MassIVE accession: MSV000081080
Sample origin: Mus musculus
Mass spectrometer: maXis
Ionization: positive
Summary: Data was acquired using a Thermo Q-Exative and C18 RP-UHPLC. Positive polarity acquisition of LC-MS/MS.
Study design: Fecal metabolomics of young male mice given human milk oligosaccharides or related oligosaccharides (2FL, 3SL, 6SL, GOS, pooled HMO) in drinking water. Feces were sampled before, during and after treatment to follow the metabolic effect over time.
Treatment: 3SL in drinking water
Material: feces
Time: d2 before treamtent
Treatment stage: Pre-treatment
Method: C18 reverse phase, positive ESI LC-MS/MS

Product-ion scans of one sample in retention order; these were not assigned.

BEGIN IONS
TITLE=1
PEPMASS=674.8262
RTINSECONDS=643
373.2487 94
375.2497 67
389.2659 60
402.2750 67
409.2838 71
438.3013 93
460.3161 100
467.3235 84
489.3337 72
671.4694 68
END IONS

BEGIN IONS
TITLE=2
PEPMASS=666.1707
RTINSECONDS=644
351.2406 52
389.2702 100
409.2873 98
409.7885 53
438.3116 82
447.3153 78
467.3294 92
496.3530 63
563.4041 59
621.4507 86
END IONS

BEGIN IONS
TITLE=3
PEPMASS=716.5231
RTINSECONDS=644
389.2699 2
424.2978 2
667.4916 5
667.8206 10
668.1555 8
668.4919 5
682.2265 2
696.8455 2
715.0068 3
716.5248 100
END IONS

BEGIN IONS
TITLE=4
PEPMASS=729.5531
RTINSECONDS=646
409.2894 32
505.3650 31
621.4539 29
682.1681 75
682.5067 100
682.8432 45
683.1730 36
695.4989 35
725.8604 40
726.1960 32
END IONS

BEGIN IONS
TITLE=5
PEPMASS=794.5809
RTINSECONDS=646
667.8209 5
682.1695 5
730.8568 4
731.2083 6
731.5347 5
745.5519 10
745.8833 11
746.2209 9
746.8928 7
794.5837 100
END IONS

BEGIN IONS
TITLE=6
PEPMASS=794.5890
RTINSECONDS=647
117.0974 3
667.4977 5
667.8251 5
668.1887 3
668.4937 4
745.5522 7
745.8823 7
746.2213 6
746.8992 4
794.5893 100
END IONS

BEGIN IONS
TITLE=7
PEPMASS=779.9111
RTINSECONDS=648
667.4997 5
667.8358 5
668.1684 5
668.4990 5
730.8762 10
731.2141 17
731.5425 14
731.8779 7
732.2108 5
779.9109 100
END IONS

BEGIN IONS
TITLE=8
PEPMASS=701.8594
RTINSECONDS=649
117.0976 2
373.2565 3
380.2705 2
491.3437 3
621.4643 2
665.4813 2
682.1750 4
682.5060 5
682.8494 3
701.8587 100
END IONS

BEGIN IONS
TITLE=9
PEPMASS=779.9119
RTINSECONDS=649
388.2704 3
667.4992 3
667.8333 5
668.1713 5
716.5330 3
730.8769 5
731.2065 9
731.5389 7
760.2247 4
779.9125 100
END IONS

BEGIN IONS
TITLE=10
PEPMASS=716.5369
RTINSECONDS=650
366.2563 1
389.2756 1
409.2927 1
447.3207 1
505.3739 1
667.5006 2
667.8305 2
668.1692 2
668.5006 1
716.5380 100
END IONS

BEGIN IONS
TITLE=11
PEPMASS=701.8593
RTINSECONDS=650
313.2208 2
402.2857 2
409.2973 2
431.3085 2
433.3092 2
460.3356 2
525.3870 2
682.1718 2
682.4991 2
701.8604 100
END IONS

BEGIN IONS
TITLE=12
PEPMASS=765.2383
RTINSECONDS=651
226.9684 3
447.3109 3
453.3219 2
667.4996 3
716.2004 7
716.5356 15
716.8687 13
717.2016 7
717.5394 5
765.2369 100
END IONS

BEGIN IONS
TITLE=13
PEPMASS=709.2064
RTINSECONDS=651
371.2568 45
380.2706 50
395.2818 57
447.3211 44
467.3407 48
496.3641 50
667.4957 68
667.8336 100
687.1755 78
707.5162 68
END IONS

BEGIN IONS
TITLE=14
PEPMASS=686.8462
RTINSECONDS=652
117.0989 3
438.3162 3
467.3311 3
505.3714 5
667.4990 13
667.8333 18
668.1656 7
668.4913 3
671.9956 3
686.8489 100
END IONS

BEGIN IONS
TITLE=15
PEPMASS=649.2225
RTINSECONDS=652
341.2269 8
343.2406 8
402.2790 8
455.3138 8
476.8319 12
519.3658 9
597.9557 8
647.4830 10
647.6334 8
649.2211 100
END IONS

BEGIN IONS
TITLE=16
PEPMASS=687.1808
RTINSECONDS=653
313.2169 2
351.2487 2
380.2675 4
496.3693 2
505.3680 3
667.4921 4
667.8314 5
668.1688 3
685.4910 5
687.1804 100
END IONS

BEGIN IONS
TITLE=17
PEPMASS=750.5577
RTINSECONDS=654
417.2891 2
679.5039 3
695.5020 2
701.5168 7
701.8582 9
702.1930 12
702.5250 4
702.8563 4
707.7615 3
750.5584 100
END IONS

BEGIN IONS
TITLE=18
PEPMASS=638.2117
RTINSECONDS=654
163.0152 8
338.2177 7
382.2536 7
432.2964 8
434.2993 9
438.3046 10
463.4849 7
512.7141 8
533.4006 9
638.2172 100
END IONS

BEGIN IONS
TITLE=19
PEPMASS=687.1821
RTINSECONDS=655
389.2801 2
409.2934 2
409.7990 2
438.3149 2
447.3210 2
505.3700 2
563.4124 2
679.5065 2
685.4984 4
687.1833 100
END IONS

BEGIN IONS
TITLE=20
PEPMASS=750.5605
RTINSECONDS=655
388.2704 3
389.2780 2
438.3188 2
701.5223 4
701.8625 8
702.1939 6
702.5229 3
702.8746 2
737.5468 2
750.5607 100
END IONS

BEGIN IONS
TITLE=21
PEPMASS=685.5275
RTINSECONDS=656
389.2787 100
409.2971 57
438.3185 91
447.3232 83
467.3416 68
496.8705 69
525.3814 63
554.4139 63
621.4589 61
679.5101 59
END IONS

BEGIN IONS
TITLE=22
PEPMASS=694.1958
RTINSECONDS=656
371.2665 58
389.2744 88
402.2863 63
431.3093 100
433.3059 62
438.3156 62
447.3228 73
460.3297 94
467.3372 64
467.8435 83
END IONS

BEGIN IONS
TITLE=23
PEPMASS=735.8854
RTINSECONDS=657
380.2668 4
686.8522 10
687.1808 32
687.5179 18
687.8528 20
688.1786 6
716.1992 7
716.5303 9
716.8660 4
735.8840 100
END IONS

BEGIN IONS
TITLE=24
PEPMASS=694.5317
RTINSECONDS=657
117.0998 52
402.2893 58
409.2953 48
431.3112 60
438.3162 100
460.3297 61
460.8316 55
467.3456 51
489.3552 71
489.8603 62
END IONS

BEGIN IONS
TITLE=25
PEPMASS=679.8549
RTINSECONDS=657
117.1010 55
351.2480 54
380.2719 71
389.2776 50
409.2950 78
438.3211 100
447.3241 77
467.3419 100
525.3912 60
554.4099 55
END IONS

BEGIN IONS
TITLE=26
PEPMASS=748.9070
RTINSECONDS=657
117.0961 17
388.2731 24
390.2796 18
446.3108 25
467.3369 20
562.9070 18
701.5253 53
701.8593 88
702.1956 100
702.5193 37
END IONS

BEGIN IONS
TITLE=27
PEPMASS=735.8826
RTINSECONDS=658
424.3024 2
438.3151 3
569.9107 2
686.8467 11
687.1802 10
687.5119 11
687.8480 6
688.1837 2
716.5342 2
735.8824 100
END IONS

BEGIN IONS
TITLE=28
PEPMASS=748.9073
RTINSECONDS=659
389.2808 31
447.3234 27
496.8712 22
504.3581 30
533.3823 41
701.5263 78
701.8590 100
702.1854 73
702.5343 35
745.8872 23
END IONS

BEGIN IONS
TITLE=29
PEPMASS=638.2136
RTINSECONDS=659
158.1159 14
230.9965 16
231.1674 14
313.2079 15
395.7853 16
402.2982 18
431.7845 15
447.3265 14
554.9295 15
638.2136 100
END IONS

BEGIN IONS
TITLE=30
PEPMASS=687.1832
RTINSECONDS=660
389.2791 1
409.2950 1
438.8195 1
447.3232 1
467.3380 1
505.3667 1
621.4589 1
679.5033 1
685.4917 1
687.1830 100
END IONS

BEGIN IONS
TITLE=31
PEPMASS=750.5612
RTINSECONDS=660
351.2458 2
405.2775 1
446.3149 2
447.3228 2
467.3390 1
563.4128 2
701.5309 2
701.8555 5
702.1890 2
750.5612 100
END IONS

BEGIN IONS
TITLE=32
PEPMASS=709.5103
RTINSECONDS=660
686.8476 96
687.1818 100
687.5128 57
687.8511 27
688.1902 11
688.5206 15
706.5325 7
706.8595 9
707.5182 9
707.7699 11
END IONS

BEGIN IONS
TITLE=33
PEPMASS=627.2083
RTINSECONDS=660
89.0675 13
90.9821 15
158.9735 17
175.1402 16
189.0639 15
294.9615 15
525.8803 14
621.4567 18
625.4247 13
627.2073 100
END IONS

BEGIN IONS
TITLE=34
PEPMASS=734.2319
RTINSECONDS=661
117.0986 12
424.2985 13
438.3191 12
467.3359 13
482.3452 29
686.8484 100
687.1812 98
687.5167 72
687.8504 51
688.5208 13
END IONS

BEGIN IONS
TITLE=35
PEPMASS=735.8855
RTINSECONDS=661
380.2696 1
395.2755 1
447.3281 1
686.8464 6
687.1812 10
687.5182 9
687.8530 5
688.1849 2
709.5201 1
735.8856 100
END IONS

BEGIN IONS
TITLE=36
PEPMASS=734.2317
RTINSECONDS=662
395.2787 15
424.2970 20
438.3166 17
511.3706 14
569.4125 14
679.5116 16
686.8490 96
687.1830 100
687.5170 80
687.8486 28
END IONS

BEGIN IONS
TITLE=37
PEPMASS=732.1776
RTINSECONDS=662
380.2682 13
395.2772 14
482.3456 17
482.8506 11
496.3616 13
686.8486 89
687.1811 100
687.5177 59
687.8546 32
688.1780 16
END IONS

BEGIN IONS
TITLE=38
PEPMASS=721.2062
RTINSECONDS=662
115.0807 4
186.1353 7
371.7599 4
438.3192 5
505.3670 4
518.8834 5
701.5233 16
701.8621 9
702.1965 6
721.2081 100
END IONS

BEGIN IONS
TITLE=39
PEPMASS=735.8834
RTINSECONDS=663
424.2974 2
438.3184 1
482.3496 2
496.3607 1
511.3673 2
686.8483 4
687.1783 7
687.5129 7
687.8520 2
735.8844 100
END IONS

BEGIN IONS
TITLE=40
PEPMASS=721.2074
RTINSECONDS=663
175.1440 3
409.8084 3
489.3595 3
525.3944 2
554.9225 2
690.1226 2
701.8649 4
702.5193 2
703.5256 2
721.2078 100
END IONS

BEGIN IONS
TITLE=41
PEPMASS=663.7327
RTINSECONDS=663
87.0545 8
226.9671 11
319.2037 9
367.2420 10
424.3060 11
520.3801 8
540.3959 10
577.9028 10
649.9749 9
663.7344 100
END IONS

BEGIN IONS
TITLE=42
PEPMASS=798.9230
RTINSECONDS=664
686.8453 17
687.1821 17
687.5199 9
750.2178 18
750.5615 15
750.8919 27
751.2359 9
778.6251 7
795.5841 7
798.9245 100
END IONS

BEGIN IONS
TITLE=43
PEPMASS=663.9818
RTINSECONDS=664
158.9832 11
367.2386 13
438.8181 15
446.3244 11
548.3815 12
576.4156 12
591.4291 11
621.4547 11
628.4630 12
663.9832 100
END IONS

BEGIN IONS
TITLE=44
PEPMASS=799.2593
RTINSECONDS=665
467.8270 4
686.8455 7
687.5144 6
687.8331 5
721.2034 5
735.8853 5
750.2229 6
750.5611 8
750.8919 6
799.2590 100
END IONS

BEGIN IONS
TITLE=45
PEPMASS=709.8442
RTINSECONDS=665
686.8444 99
687.1804 84
687.5149 91
687.8483 36
706.1939 75
706.5292 100
706.8616 95
707.1971 67
707.5327 22
707.7621 13
END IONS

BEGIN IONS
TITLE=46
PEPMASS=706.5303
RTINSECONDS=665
400.2871 4
467.3318 6
505.3691 5
686.8467 29
687.1807 32
687.5163 13
687.8523 12
688.1725 5
703.2092 5
706.5287 100
END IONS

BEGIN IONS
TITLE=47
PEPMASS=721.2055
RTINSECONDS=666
117.0991 2
373.2595 2
389.2749 1
402.2892 1
409.2934 2
431.3081 2
447.3195 1
467.3378 2
621.4590 1
721.2061 100
END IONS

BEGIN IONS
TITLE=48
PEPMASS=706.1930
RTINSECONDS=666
380.2702 5
409.2938 5
438.3211 4
505.3734 5
686.8445 17
687.1806 17
687.5139 11
702.5306 5
702.8502 7
706.1945 100
END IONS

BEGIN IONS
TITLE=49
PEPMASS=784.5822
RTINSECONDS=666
352.7351 3
679.4944 3
721.1919 3
735.5422 6
735.8768 15
736.2148 13
736.5489 4
736.8809 7
737.5435 5
784.5836 100
END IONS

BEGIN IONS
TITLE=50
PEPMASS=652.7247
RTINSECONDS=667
305.1744 7
315.1985 8
421.2733 10
446.3047 6
585.4274 7
600.5524 8
626.3180 7
647.4592 8
649.4926 12
652.7283 100
END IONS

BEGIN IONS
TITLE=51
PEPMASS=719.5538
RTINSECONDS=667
117.0982 94
351.2555 59
389.2792 64
409.2879 100
447.3216 65
460.3361 99
489.3546 90
505.3687 62
518.3778 65
679.4996 60
END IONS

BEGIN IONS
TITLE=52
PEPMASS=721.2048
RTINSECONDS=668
402.2831 1
438.3147 1
460.3244 1
467.3351 1
489.3475 1
496.3582 1
518.3714 1
525.3845 1
525.8874 1
721.2039 100
END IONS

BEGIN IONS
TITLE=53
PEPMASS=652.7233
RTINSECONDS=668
170.0983 7
268.2029 7
417.2911 12
431.3012 8
459.1924 7
463.3212 7
483.3388 12
512.3655 11
622.4594 7
652.7252 100
END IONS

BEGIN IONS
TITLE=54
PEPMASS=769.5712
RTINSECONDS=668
417.2900 7
709.5164 5
720.8685 28
721.2048 45
721.5349 16
721.8695 17
722.2065 7
722.5322 5
750.5514 6
769.5722 100
END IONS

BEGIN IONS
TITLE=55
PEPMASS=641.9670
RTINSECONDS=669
144.0854 17
305.1842 12
371.2401 12
431.2832 12
432.3009 12
454.3191 13
497.3711 14
609.4408 12
621.4450 12
641.9667 100
END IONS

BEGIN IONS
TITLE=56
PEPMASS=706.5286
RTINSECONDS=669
157.1096 2
389.2766 3
409.2947 2
438.3188 2
496.3589 2
563.4080 2
679.5008 2
686.8398 2
687.1764 3
706.5291 100
END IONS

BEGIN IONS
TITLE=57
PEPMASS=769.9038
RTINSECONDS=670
410.2954 2
447.3193 3
504.3501 2
720.8703 9
721.2032 13
721.5352 11
721.8739 4
722.2183 2
722.5374 2
769.9055 100
END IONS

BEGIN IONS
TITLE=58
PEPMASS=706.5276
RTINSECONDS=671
409.2897 2
438.3143 2
447.3217 2
496.3592 1
496.8621 1
505.3649 2
525.3820 1
563.4165 1
687.1742 1
706.5292 100
END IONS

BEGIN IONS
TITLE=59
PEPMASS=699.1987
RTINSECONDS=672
313.2212 62
371.2622 63
380.2663 82
409.2896 74
438.3153 100
438.8156 63
447.3237 98
467.3349 71
467.8366 86
496.3608 82
END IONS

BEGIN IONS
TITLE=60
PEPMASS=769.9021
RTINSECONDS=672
347.2272 2
460.3216 3
505.3616 2
621.4468 2
720.8628 5
721.1983 7
721.5342 9
721.8761 2
737.5389 2
769.9026 100
END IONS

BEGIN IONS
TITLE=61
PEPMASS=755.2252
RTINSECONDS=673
409.7890 4
439.3075 4
467.3440 4
706.1870 17
706.5239 23
706.8607 22
707.1890 11
707.5267 5
736.2047 5
755.2260 100
END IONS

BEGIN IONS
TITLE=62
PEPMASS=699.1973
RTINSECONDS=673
117.0974 59
380.2680 49
389.2722 47
409.2890 100
438.3126 62
447.3219 52
496.3613 45
496.8604 55
525.3767 70
554.4039 49
END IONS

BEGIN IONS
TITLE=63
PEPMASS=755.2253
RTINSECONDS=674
117.0959 5
395.2711 3
424.2994 4
467.3443 3
706.1876 9
706.5252 15
706.8551 17
707.1931 13
707.5283 4
755.2239 100
END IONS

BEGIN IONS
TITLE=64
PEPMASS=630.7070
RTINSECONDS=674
157.1138 15
363.2080 15
431.3269 18
461.3103 25
482.3434 15
496.3676 22
497.3492 23
577.9088 25
592.4402 16
630.7034 100
END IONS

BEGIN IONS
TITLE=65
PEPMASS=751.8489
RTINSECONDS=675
438.3151 13
453.3116 11
505.3558 13
569.4056 14
706.1894 100
706.5239 97
706.8592 98
707.1947 39
707.5242 20
707.8655 17
END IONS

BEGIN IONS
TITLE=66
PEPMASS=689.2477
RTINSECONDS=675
115.0845 9
388.3034 9
514.3687 9
546.4050 9
686.4628 9
686.5161 11
686.8438 58
687.1727 100
687.5087 77
689.2473 54
END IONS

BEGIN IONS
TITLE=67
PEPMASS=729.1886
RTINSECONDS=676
688.9983 5
706.1904 100
706.5244 72
706.8613 54
707.1933 22
707.5312 13
707.8591 7
708.1971 5
711.0078 5
725.8619 6
END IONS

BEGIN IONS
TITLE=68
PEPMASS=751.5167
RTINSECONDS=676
117.0967 10
371.2592 7
438.3108 8
482.3372 10
706.1927 73
706.5265 100
706.8621 60
707.1984 38
707.5255 14
707.8721 8
END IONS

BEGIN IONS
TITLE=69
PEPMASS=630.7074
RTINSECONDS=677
90.9796 10
329.2596 11
393.2835 10
396.2776 10
429.1979 10
467.3385 11
511.3609 12
584.4152 10
598.4130 12
630.7051 100
END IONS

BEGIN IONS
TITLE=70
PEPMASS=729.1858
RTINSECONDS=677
706.1902 87
706.4085 7
706.5219 100
706.8600 74
707.1938 29
707.5273 13
725.5374 10
725.8739 14
726.2052 9
727.2050 6
END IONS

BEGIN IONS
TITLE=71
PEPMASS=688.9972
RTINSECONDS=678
117.0972 21
359.7348 16
389.2732 17
525.8898 20
656.2469 16
679.4952 17
686.1615 18
686.8392 83
687.1738 60
688.9915 100
END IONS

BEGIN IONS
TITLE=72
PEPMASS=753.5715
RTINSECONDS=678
186.1343 12
351.2422 14
419.2893 12
511.3652 13
525.3818 13
706.1885 91
706.5278 100
706.8594 69
707.1960 33
750.5541 16
END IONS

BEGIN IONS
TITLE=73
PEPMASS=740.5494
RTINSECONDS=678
117.0994 5
233.1854 5
438.3104 5
460.3437 6
460.8339 5
689.2491 4
720.8762 8
721.2079 4
721.5291 6
740.5469 100
END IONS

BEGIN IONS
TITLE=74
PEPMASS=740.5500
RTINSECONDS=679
117.0990 3
158.9757 3
402.2790 4
505.3669 3
720.8672 4
721.2015 4
721.5295 3
721.8657 5
736.7665 4
740.5480 100
END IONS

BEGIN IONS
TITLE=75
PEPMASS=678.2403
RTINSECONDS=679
323.9102 8
373.2485 8
426.9532 9
435.9677 8
460.8322 8
518.3693 8
640.4679 8
674.4707 11
676.0670 9
678.2407 100
END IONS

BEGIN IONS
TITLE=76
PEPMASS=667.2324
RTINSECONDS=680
257.9388 8
373.2331 7
417.2904 10
450.3217 8
533.8685 9
561.3909 7
595.3907 8
641.4695 8
654.4357 9
667.2300 100
END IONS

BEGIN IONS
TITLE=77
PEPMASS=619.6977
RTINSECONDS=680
215.0762 25
247.2207 25
257.0456 29
295.0749 24
315.2204 24
336.2186 36
353.9137 31
410.7848 25
424.2955 40
619.6970 100
END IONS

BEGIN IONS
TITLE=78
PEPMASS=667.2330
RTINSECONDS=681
115.0785 11
446.3014 10
540.8884 15
548.3859 10
548.8873 9
641.9675 11
649.4694 12
664.6763 10
665.6754 10
667.2317 100
END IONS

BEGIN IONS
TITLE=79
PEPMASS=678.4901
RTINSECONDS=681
366.2470 11
382.2430 11
403.2818 7
416.7937 7
484.3710 8
547.9111 8
593.4275 7
601.3327 8
627.4590 7
678.4886 100
END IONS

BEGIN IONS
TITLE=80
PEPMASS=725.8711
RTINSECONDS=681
380.7660 7
389.2744 7
467.3409 6
621.4486 6
706.1896 31
706.5204 55
706.8568 11
707.1928 6
722.7669 6
725.8738 100
END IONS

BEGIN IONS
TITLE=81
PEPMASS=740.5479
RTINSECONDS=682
117.0936 2
379.2562 2
431.3025 2
447.3208 3
467.3403 2
496.3543 2
621.4519 2
720.8500 2
737.5316 3
740.5461 100
END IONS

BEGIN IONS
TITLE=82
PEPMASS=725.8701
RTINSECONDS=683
186.1373 4
351.2463 4
438.3112 4
563.4066 5
583.4205 4
706.1861 24
706.5231 14
706.8532 14
707.1910 5
725.8700 100
END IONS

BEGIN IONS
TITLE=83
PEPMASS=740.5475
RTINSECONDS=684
175.1414 2
431.3029 1
433.3102 1
438.3110 2
460.8260 3
489.3448 3
496.3551 3
518.3642 2
737.2768 2
740.5477 100
END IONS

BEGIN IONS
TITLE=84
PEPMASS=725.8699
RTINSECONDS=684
447.3193 3
505.3581 4
554.8998 3
621.4529 2
679.4932 4
680.5086 2
706.1882 10
706.5254 4
706.8538 4
725.8715 100
END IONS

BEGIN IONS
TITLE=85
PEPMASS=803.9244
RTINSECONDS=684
381.2464 7
431.3027 6
438.3107 10
533.3649 7
740.5408 6
754.8806 11
755.2274 13
755.5565 13
755.9077 9
803.9234 100
END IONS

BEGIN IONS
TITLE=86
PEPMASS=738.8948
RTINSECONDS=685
117.0960 73
375.2526 84
380.2656 60
402.2791 100
409.2861 85
433.2995 64
438.3121 58
467.3273 85
518.3729 63
736.7786 95
END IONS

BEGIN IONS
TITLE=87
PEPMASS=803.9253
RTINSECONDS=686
117.0965 8
158.1473 5
438.3212 6
725.8687 6
740.2007 6
740.5500 6
754.9031 6
755.2264 9
755.5599 10
803.9273 100
END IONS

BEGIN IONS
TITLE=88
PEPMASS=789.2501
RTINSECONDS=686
373.2658 4
417.2926 4
475.8246 4
525.8760 4
620.4622 7
740.2095 10
740.5473 16
740.8820 18
741.2223 9
789.2501 100
END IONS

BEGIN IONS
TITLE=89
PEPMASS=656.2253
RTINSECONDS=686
90.9795 7
406.9703 7
431.3087 8
432.7740 7
439.3136 7
526.3776 9
533.3955 6
628.0419 8
639.4328 7
656.2256 100
END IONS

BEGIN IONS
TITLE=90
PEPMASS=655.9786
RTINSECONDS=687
301.8772 8
316.2300 9
433.3016 8
438.3086 8
468.3296 8
488.3380 8
575.4160 9
652.7385 10
653.4523 8
655.9774 100
END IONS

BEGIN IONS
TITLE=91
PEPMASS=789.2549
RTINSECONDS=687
533.3824 7
725.8701 8
740.2180 16
740.4491 6
740.5465 21
740.8930 9
741.2272 16
741.5730 6
741.8943 7
789.2549 100
END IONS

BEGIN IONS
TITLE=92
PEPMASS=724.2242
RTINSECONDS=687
186.1371 42
409.2921 100
438.8166 40
467.3382 38
496.8626 44
505.3671 43
525.3819 38
554.4048 47
621.4568 52
679.5122 73
END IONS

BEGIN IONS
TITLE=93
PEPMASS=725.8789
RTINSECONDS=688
380.2731 2
409.2927 2
438.3162 2
447.3237 2
467.3384 2
496.3591 2
563.4206 2
621.4543 1
679.5060 2
725.8799 100
END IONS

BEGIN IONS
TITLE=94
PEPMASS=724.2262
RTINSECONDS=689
389.2773 81
409.2942 100
438.3126 54
438.8150 52
447.3218 63
467.3385 59
505.3677 51
525.3868 51
525.8873 69
621.4553 65
END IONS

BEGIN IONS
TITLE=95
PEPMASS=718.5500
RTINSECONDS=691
117.0984 48
233.1875 44
351.2485 49
380.2719 61
438.3176 100
438.8170 67
467.3401 77
496.3593 89
554.4052 53
715.2780 48
END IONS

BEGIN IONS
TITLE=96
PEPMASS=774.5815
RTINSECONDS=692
373.2639 5
409.2945 3
424.2957 3
453.3259 3
725.5443 15
725.8796 28
726.2139 35
726.5504 9
726.8800 7
774.5818 100
END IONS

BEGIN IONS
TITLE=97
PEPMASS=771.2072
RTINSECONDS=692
438.3123 7
482.3471 14
511.3690 10
540.3832 9
725.5455 76
725.8796 100
726.2130 52
726.5517 41
726.8845 16
727.5506 7
END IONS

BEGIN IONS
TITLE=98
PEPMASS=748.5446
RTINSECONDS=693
706.8887 8
715.0245 8
725.5427 100
725.8785 94
726.2112 49
726.5486 40
726.8853 21
745.2214 14
745.5592 10
746.2233 11
END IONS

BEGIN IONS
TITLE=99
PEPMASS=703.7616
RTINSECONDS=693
158.9765 17
261.1503 12
329.2770 15
353.2178 12
363.2150 11
627.9822 14
656.2328 11
670.7336 10
701.5222 11
703.7631 100
END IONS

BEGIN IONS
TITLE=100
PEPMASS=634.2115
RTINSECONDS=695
158.9731 21
266.1883 11
391.9689 15
432.2833 11
453.3369 11
462.3207 11
569.9090 11
606.9311 11
631.4704 11
634.2128 100
END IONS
